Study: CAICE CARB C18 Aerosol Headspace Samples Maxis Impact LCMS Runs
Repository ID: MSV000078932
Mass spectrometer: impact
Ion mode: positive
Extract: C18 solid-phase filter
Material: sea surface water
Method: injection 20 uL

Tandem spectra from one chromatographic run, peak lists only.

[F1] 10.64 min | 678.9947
269.001: 100, 186.998: 48, 104.993: 17, 433.008: 9, 270.006: 8, 351.004: 5, 495.265: 4, 187.999: 4, 551.333: 2, 515.008: 2

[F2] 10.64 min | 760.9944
269.002: 100, 186.997: 36, 433.007: 17, 515.011: 10, 270.005: 8, 104.991: 7, 351.005: 4, 434.006: 3, 362.960: 3, 512.901: 2

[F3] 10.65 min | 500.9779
186.998: 100, 269.001: 55, 104.992: 49, 254.986: 24, 172.982: 24, 188.001: 11, 237.004: 4, 271.031: 4, 152.859: 4, 241.158: 4

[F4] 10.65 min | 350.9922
104.993: 100, 186.998: 86, 269.003: 19, 187.999: 11, 184.892: 3, 105.994: 2, 188.998: 2

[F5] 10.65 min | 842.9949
269.001: 100, 186.998: 21, 433.007: 19, 515.014: 16, 351.003: 12, 270.006: 9, 434.010: 6, 516.012: 4, 104.991: 3, 597.009: 3

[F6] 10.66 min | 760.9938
269.001: 100, 186.998: 53, 433.006: 21, 270.004: 13, 104.991: 10, 351.004: 8, 515.009: 7, 187.998: 4, 434.008: 3, 362.954: 3

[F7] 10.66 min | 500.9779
186.997: 100, 104.993: 54, 269.001: 23, 172.983: 16, 188.003: 14, 254.985: 12, 76.878: 5, 255.990: 4, 105.994: 4, 176.004: 4

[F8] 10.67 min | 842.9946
269.000: 100, 433.008: 38, 186.997: 26, 515.010: 19, 351.003: 14, 270.003: 8, 104.991: 5, 348.909: 5, 434.015: 5, 271.002: 4

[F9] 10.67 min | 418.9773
186.997: 100, 104.993: 86, 172.983: 42, 254.984: 23, 184.893: 9, 269.001: 8, 97.095: 8, 187.997: 7, 145.134: 7, 52.078: 7

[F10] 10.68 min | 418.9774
104.991: 100, 186.995: 64, 172.979: 23, 269.002: 19, 255.998: 12, 105.990: 11, 334.974: 9, 129.078: 9, 254.986: 9, 121.969: 9

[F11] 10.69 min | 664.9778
269.001: 100, 186.997: 71, 262.981: 27, 254.985: 20, 420.968: 16, 433.010: 12, 551.327: 11, 552.331: 11, 172.985: 10, 344.988: 10

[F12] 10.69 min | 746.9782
269.000: 100, 254.985: 57, 262.980: 51, 186.994: 48, 344.977: 37, 418.989: 28, 432.997: 27, 104.991: 27, 269.993: 19, 351.001: 18

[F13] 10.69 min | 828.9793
269.000: 100, 186.998: 95, 433.012: 62, 420.970: 56, 502.975: 54, 344.989: 41, 584.977: 33, 351.005: 32, 270.003: 30, 262.983: 29

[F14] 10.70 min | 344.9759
104.992: 100, 262.982: 52, 180.978: 24, 260.953: 16, 184.906: 9, 296.978: 9, 280.986: 9, 105.994: 8, 256.966: 8, 162.988: 7

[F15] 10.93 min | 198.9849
132.958: 100, 98.973: 51, 155.974: 27, 114.947: 25, 142.953: 25, 173.986: 20, 157.976: 20, 126.967: 19, 134.961: 18, 150.969: 15

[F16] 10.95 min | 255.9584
132.957: 100, 191.972: 29, 155.972: 24, 173.960: 24, 150.968: 21, 131.953: 21, 114.947: 20, 173.985: 20, 209.980: 15, 142.953: 14

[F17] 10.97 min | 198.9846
132.957: 100, 98.972: 72, 142.952: 64, 150.969: 44, 114.946: 35, 155.974: 35, 134.959: 28, 116.975: 26, 118.971: 19, 126.969: 19

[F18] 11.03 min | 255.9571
132.954: 100, 173.958: 60, 155.965: 49, 142.950: 33, 131.948: 25, 191.964: 24, 114.944: 20, 189.982: 14, 143.954: 13, 192.978: 12
